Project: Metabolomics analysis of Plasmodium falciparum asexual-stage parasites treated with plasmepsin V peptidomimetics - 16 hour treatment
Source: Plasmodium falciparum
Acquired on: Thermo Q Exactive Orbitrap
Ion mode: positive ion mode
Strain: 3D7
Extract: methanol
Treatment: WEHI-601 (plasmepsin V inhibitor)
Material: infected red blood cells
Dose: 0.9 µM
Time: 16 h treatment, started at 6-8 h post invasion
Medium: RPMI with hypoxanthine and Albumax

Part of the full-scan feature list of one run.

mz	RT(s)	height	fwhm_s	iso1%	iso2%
125.000	834	6.3e4	12	-	-
212.068	834	6.3e4	12	-	-
293.997	834	4.1e4	10	-	-
112.896	835	3.1e5	16	-	-
452.359	835	5.7e4	5	-	-
549.031	835	5.4e4	11	-	-
231.116	835	4.6e4	5	-	-
753.926	835	4.7e4	9	-	-
894.997	835	4.4e4	9	-	-
231.185	835	3.8e4	16	-	-
223.081	836	3.5e5	18	-	-
375.223	836	2.6e5	13	23	-
240.108	836	8.7e4	15	-	-
169.049	836	5.5e4	11	-	-
760.913	836	4.9e4	15	-	-
915.927	836	3.9e4	10	-	-
261.144	837	5.4e4	12	-	-
745.456	837	4.4e4	13	-	-
204.087	837	4.1e4	10	-	-
816.701	838	5.1e4	10	-	-
340.203	838	4.9e4	15	-	-
177.091	838	4.6e4	6	-	-
130.159	838	4.4e4	7	-	-
330.139	840	1.1e5	13	-	-
224.084	840	5.3e4	8	-	-
713.065	841	3.8e5	17	-	-
247.092	841	3.6e5	12	-	-
731.998	841	2.8e5	21	-	-
187.060	841	1.1e5	12	-	-
719.055	841	8.1e4	11	-	-
260.760	841	6.6e4	13	-	-
91.966	841	5.1e4	9	-	-
599.400	841	4.8e4	20	-	-
925.395	841	4.3e4	10	-	-
711.068	842	2.6e5	14	-	-
715.061	842	2.5e5	17	-	-
717.058	842	1.8e5	13	-	-
209.165	842	1.1e5	25	-	-
453.409	842	8.0e4	8	-	-
194.085	842	7.7e4	4	-	-
284.222	842	7.5e4	7	-	-
252.127	842	5.7e4	11	-	-
358.978	842	5.5e4	7	-	-
484.554	842	3.5e4	13	-	-
735.992	843	3.3e5	20	-	-
737.989	843	1.9e5	23	-	-
709.071	843	1.4e5	15	-	-
739.986	843	1.0e5	16	-	-
132.052	843	9.4e4	7	-	-
285.047	843	6.3e4	12	-	-
914.930	843	6.3e4	11	-	-
213.177	843	5.1e4	9	-	-
197.973	843	3.7e4	10	-	-
733.995	844	3.8e5	21	-	-
351.068	844	7.8e4	6	-	-
268.190	845	2.1e5	34	-	-
229.181	845	1.2e5	31	-	-
97.028	845	1.0e5	7	-	-
750.928	845	9.7e4	19	-	-
472.376	845	8.1e4	6	-	-
338.687	845	7.0e4	8	-	-
264.119	845	4.6e4	8	-	-
227.677	846	3.2e5	27	-	-
114.055	846	1.3e5	8	-	-
412.137	846	1.2e5	11	-	-
151.032	846	4.0e4	10	-	-
777.849	847	2.0e5	8	-	-
819.707	847	1.3e5	11	-	-
779.845	847	1.3e5	13	-	-
730.000	847	1.3e5	20	-	-
277.103	847	1.2e5	9	-	-
413.790	847	9.4e4	20	-	-
291.064	847	9.0e4	8	-	-
151.096	847	9.0e4	4	-	-
497.889	847	4.7e4	4	-	-
132.101	848	2.1e5	7	-	-
756.921	848	2.0e5	26	-	-
752.926	848	2.0e5	26	-	-
127.039	848	1.9e5	14	-	-
758.917	848	1.5e5	24	-	-
773.855	848	1.5e5	12	-	-
794.783	848	1.1e5	8	-	-
163.060	849	3.5e5	17	-	-
258.119	849	3.3e5	10	-	-
312.128	849	3.0e5	6	-	-
383.115	849	2.8e5	9	-	-
226.128	849	2.7e5	13	-	-
775.852	849	2.6e5	9	-	-
162.076	849	2.2e5	15	-	-
170.021	849	2.0e5	10	-	-
85.028	849	1.7e5	11	-	-
118.122	849	1.7e5	83	-	-
340.301	849	1.4e5	4	-	-
251.164	849	1.1e5	6	-	-
233.059	849	5.4e4	8	-	-
754.923	850	2.9e5	26	-	-
817.709	850	1.8e5	5	-	-
343.305	850	1.6e5	6	-	-
250.188	850	6.8e4	10	-	-
334.694	850	6.2e4	9	-	-
235.021	851	2.0e5	12	-	-
348.044	851	1.5e5	11	-	-
179.048	851	1.3e5	11	-	-
285.240	851	1.3e5	8	-	-
302.565	851	1.1e5	7	-	-
296.171	851	5.2e4	9	-	-
384.002	852	3.6e5	12	-	-
815.704	852	1.5e5	7	-	-
115.050	852	1.3e5	10	-	-
421.958	853	3.6e5	14	-	-
114.066	853	3.6e5	15	-	-
796.782	853	1.7e5	10	-	-
798.776	853	1.6e5	7	-	-
423.957	853	1.5e5	7	-	-
495.890	853	1.5e5	9	-	-
114.893	854	3.3e5	23	-	-
188.826	854	1.7e5	8	-	-
87.079	855	2.7e5	12	-	-
1008.069	855	1.6e5	7	-	-
497.889	855	9.1e4	7	-	-
838.640	855	8.9e4	10	-	-
392.286	855	7.3e4	5	-	-
413.288	856	2.3e5	10	-	-
262.050	856	2.2e5	9	-	-
262.758	856	1.9e5	5	-	-
336.690	856	1.8e5	10	-	-
343.164	857	3.6e5	16	-	-
399.089	857	2.7e5	7	-	-
358.244	857	2.7e5	12	-	-
810.579	857	1.9e5	7	-	-
132.103	858	2.4e5	13	-	-
186.828	858	2.1e5	7	-	-
584.412	858	2.0e5	5	-	-
132.053	859	2.9e5	9	-	-
260.760	860	1.6e5	9	-	-
410.622	860	1.4e5	6	-	-
206.055	860	1.2e5	7	-	-
486.552	860	6.5e4	8	-	-
367.139	861	2.2e5	8	-	-
697.537	861	1.5e5	9	-	-
462.349	861	7.4e4	11	-	-
110.071	862	3.8e5	23	-	-
195.977	862	1.2e5	8	-	-
285.241	862	5.2e4	8	-	-
244.201	863	1.2e5	20	-	-
168.862	863	5.9e4	8	-	-
124.999	864	2.4e5	12	-	-
157.074	864	1.7e5	19	-	-
100.112	864	1.3e5	31	-	-
391.283	865	2.2e5	663	-	-
98.984	865	1.9e5	13	-	-
259.985	865	1.5e5	11	-	-
86.096	866	1.4e5	11	-	-
682.514	866	4.0e4	8	-	-
195.102	867	2.5e5	246	-	-
184.136	867	1.7e5	9	-	-
156.063	867	1.1e5	9	-	-
118.122	867	1.1e5	20	-	-
237.108	867	1.1e5	8	-	-
156.094	867	7.2e4	9	-	-
190.071	868	5.9e4	8	-	-
327.008	868	4.1e4	15	-	-
740.654	868	4.0e4	9	-	-
263.087	869	1.4e5	11	-	-
204.005	869	8.5e4	7	-	-
222.112	869	7.1e4	13	-	-
189.123	869	6.6e4	13	-	-
160.181	869	5.3e4	12	-	-
270.118	871	1.6e5	9	-	-
148.072	871	1.4e5	8	-	-
100.112	871	1.2e5	11	-	-
422.105	871	1.1e5	12	-	-
301.043	871	8.7e4	5	-	-
177.091	871	7.3e4	10	-	-
329.005	871	3.9e4	9	-	-
400.243	871	3.6e4	9	-	-
166.050	872	2.1e5	24	-	-
184.040	872	2.0e5	7	-	-
156.101	872	1.2e5	6	-	-
219.004	872	1.1e5	13	-	-
251.164	872	1.1e5	17	-	-
167.034	872	1.0e5	16	-	-
226.128	872	9.3e4	7	-	-
497.199	872	9.1e4	9	-	-
212.074	872	8.9e4	4	-	-
340.225	872	7.1e4	6	-	-
188.014	872	7.1e4	9	-	-
130.966	872	6.0e4	12	-	-
288.007	872	3.7e4	9	-	-
151.096	872	3.6e4	8	-	-
148.037	873	1.4e5	7	-	-
306.129	873	8.5e4	6	-	-
215.087	873	8.4e4	10	-	-
212.056	873	8.3e4	6	-	-
430.229	873	8.2e4	7	-	-
156.051	873	8.2e4	6	-	-
351.068	873	6.8e4	5	-	-
287.064	873	3.8e4	7	-	-
148.040	874	1.6e5	8	-	-
175.119	874	7.3e4	7	-	-
499.796	874	6.2e4	7	-	-
157.170	874	4.0e4	12	-	-
112.087	874	3.6e4	14	-	-
268.051	875	3.2e5	12	12	-
813.682	875	8.0e4	16	-	-
261.928	876	4.2e5	15	-	-
215.618	876	1.6e5	14	45	-
149.058	876	1.1e5	11	-	-
484.893	876	7.4e4	6	-	-
173.081	876	6.9e4	12	-	-
218.110	876	3.9e4	18	-	-
209.068	877	1.2e5	22	-	-
446.936	877	1.1e5	6	-	-
408.980	877	1.0e5	6	-	-
384.114	877	1.0e5	10	-	-
399.839	877	9.9e4	8	-	-
225.970	877	9.9e4	13	-	-
461.839	877	9.3e4	8	-	-
761.705	877	8.8e4	6	-	-
684.804	877	7.4e4	6	-	-
373.233	877	7.2e4	11	-	-
414.741	877	4.1e4	4	-	-
274.103	878	3.6e5	10	-	-
317.894	878	2.0e5	15	-	-
223.096	878	1.9e5	22	-	-
323.144	878	1.6e5	9	-	-
279.047	878	1.5e5	13	-	-
229.181	878	1.1e5	5	-	-
276.155	878	1.1e5	11	-	-
200.101	878	1.0e5	8	-	-
719.467	878	9.2e4	23	-	-
181.090	878	9.1e4	15	-	-
404.035	878	7.7e4	8	-	-
319.892	878	4.6e4	9	-	-
383.216	878	4.4e4	8	-	-
219.112	878	4.1e4	8	-	-
192.138	879	1.2e5	19	-	-
263.926	879	1.1e5	11	-	-
361.884	879	9.6e4	14	-	-
455.806	879	8.0e4	5	-	-
663.750	879	7.9e4	6	-	-
815.695	879	4.4e4	18	-	-
421.173	879	3.9e4	17	-	-
102.055	880	3.7e5	17	-	-
335.063	880	2.8e5	10	-	-
146.165	880	1.0e5	7	-	-
378.214	880	8.9e4	7	-	-
284.222	880	7.7e4	10	-	-
146.092	881	2.4e5	16	-	-
256.982	881	2.0e5	13	-	-
661.751	881	1.5e5	15	-	-
162.076	881	1.2e5	8	-	-
85.028	881	1.1e5	16	-	-
147.028	882	3.2e5	5	-	-
144.982	882	2.0e5	26	-	-
276.195	882	4.9e4	17	-	-
392.286	882	4.4e4	13	-	-
147.056	883	4.1e5	8	-	-
342.265	883	4.7e4	14	-	-
194.084	883	4.4e4	18	-	-
251.054	884	3.1e5	90	-	-
146.981	884	1.0e5	8	-	-
233.035	886	3.2e5	16	-	-
168.005	886	1.4e5	17	-	-
130.087	886	1.4e5	17	-	-
300.204	886	5.9e4	20	-	-
130.065	887	4.2e5	4	-	-
130.031	887	3.3e5	8	-	-
718.469	887	2.4e5	81	-	-
160.901	887	1.3e5	11	-	-
100.111	887	8.3e4	6	-	-
186.029	887	6.8e4	7	-	-
340.181	887	6.1e4	7	-	-
372.752	887	6.1e4	7	-	-
130.042	888	2.8e5	15	-	-
224.986	888	2.8e5	11	-	-
349.766	888	1.4e5	5	-	-
306.129	888	1.3e5	9	-	-
171.076	888	1.3e5	15	-	-
85.052	888	4.6e4	7	-	-
360.899	889	2.0e5	8	-	-
722.768	889	1.5e5	8	-	-
235.117	889	8.5e4	22	-	-
262.942	889	7.4e4	9	-	-
343.306	890	1.7e5	7	-	-
130.011	890	1.6e5	7	-	-
407.013	890	1.3e5	5	-	-
147.045	890	1.2e5	15	-	-
285.240	890	1.1e5	8	-	-
340.327	890	5.4e4	9	-	-
422.900	891	2.4e5	5	-	-
131.047	891	1.6e5	17	-	-
322.944	891	1.4e5	12	-	-
85.048	891	1.4e5	11	-	-
223.991	891	1.3e5	9	-	-
252.048	892	3.9e5	97	-	-
277.229	892	3.0e5	5	-	-
293.145	892	1.7e5	8	-	-
697.537	892	1.7e5	6	-	-
358.164	893	1.5e5	13	-	-
147.027	894	3.7e5	7	-	-
130.035	894	3.1e5	13	-	-
776.611	894	1.8e5	69	-	-
195.079	894	1.4e5	19	-	-
413.790	894	1.3e5	11	-	-
130.069	895	3.0e5	8	-	-
87.044	895	2.2e5	4	-	-
229.181	895	1.3e5	5	-	-
340.337	895	6.0e4	7	-	-
245.061	897	3.8e5	13	-	-
147.033	897	1.3e5	8	-	-
614.654	897	1.1e5	6	-	-
815.696	897	9.3e4	3	-	-
112.050	897	7.5e4	11	-	-
173.080	897	4.8e4	8	-	-
303.878	897	4.6e4	13	-	-
173.021	898	2.2e5	13	-	-
96.928	898	2.2e5	26	-	-
209.164	899	1.2e5	18	-	-
248.932	899	1.2e5	10	-	-
340.190	899	8.5e4	13	-	-
489.114	900	2.8e5	15	-	-
431.072	900	1.8e5	13	-	-
349.765	900	6.9e4	9	-	-
209.956	900	2.2e5	13	-	-
827.586	900	6.7e4	9	-	-
757.632	900	6.7e4	13	-	-
452.359	900	5.6e4	9	-	-
247.912	901	1.2e5	9	-	-
210.977	901	1.2e5	10	-	-
160.901	901	1.1e5	66	-	-
302.134	901	8.2e4	4	-	-
286.888	901	7.0e4	8	-	-
308.064	901	5.9e4	7	-	-
227.152	901	4.3e4	9	-	-
118.086	902	2.2e5	115	-	-
250.118	902	1.2e5	63	-	-
146.165	902	1.0e5	100	-	-
157.074	902	7.3e4	37	-	-
469.028	902	6.9e4	5	-	-
315.158	902	6.8e4	9	-	-
378.070	902	6.8e4	7	-	-
472.321	902	6.7e4	9	-	-
175.119	902	6.0e4	7	-	-
340.203	902	5.9e4	28	-	-
188.103	902	5.5e4	10	-	-
340.328	902	5.5e4	11	-	-
302.564	902	5.3e4	6	-	-
104.078	902	4.5e4	7	-	-
142.026	903	1.3e5	14	-	-
357.282	903	7.4e4	25	-	-
285.155	903	7.3e4	7	-	-
157.170	903	5.5e4	9	-	-
194.084	903	4.9e4	14	-	-
336.047	904	2.5e5	14	-	-
86.060	904	2.5e5	15	-	-
167.034	904	7.0e4	4	-	-
172.000	904	6.9e4	6	-	-
392.286	904	5.7e4	17	-	-
199.169	904	5.0e4	15	-	-
907.564	904	4.9e4	12	-	-
309.912	904	4.7e4	8	-	-
808.609	905	9.2e4	53	-	-
374.003	905	4.4e4	10	-	-
375.198	906	8.5e4	9	-	-
726.633	907	6.2e4	7	-	-
689.674	907	3.7e4	10	-	-
203.114	908	1.2e5	13	-	-
977.520	908	5.6e4	5	-	-
346.884	909	6.2e4	15	-	-
318.176	909	5.8e4	11	-	-
158.081	909	5.0e4	7	-	-
318.783	909	5.0e4	10	-	-
342.265	909	4.8e4	7	-	-
132.102	909	4.7e4	11	-	-
841.608	909	4.2e4	11	-	-
238.875	910	1.3e5	67	-	-
122.586	910	6.0e4	10	-	-
453.277	910	5.0e4	7	-	-
942.566	910	4.8e4	8	-	-
616.653	910	4.7e4	20	-	-
288.155	910	4.0e4	12	-	-
246.928	911	1.7e5	14	-	-
205.082	911	7.6e4	8	-	-
116.034	911	7.6e4	14	-	-
759.632	911	6.9e4	4	-	-
462.349	911	5.0e4	16	-	-
132.065	911	5.0e4	8	-	-
212.068	911	4.3e4	10	-	-
243.107	911	4.3e4	6	-	-
177.054	911	4.2e4	12	-	-
279.047	912	1.7e5	21	-	-
87.055	912	1.1e5	11	-	-
757.632	912	7.0e4	6	-	-
258.118	912	3.6e4	11	-	-
281.063	913	1.8e5	14	-	-
146.980	913	8.5e4	294	-	-
839.610	913	8.0e4	33	-	-
210.970	913	6.5e4	7	-	-
408.884	913	5.9e4	6	-	-
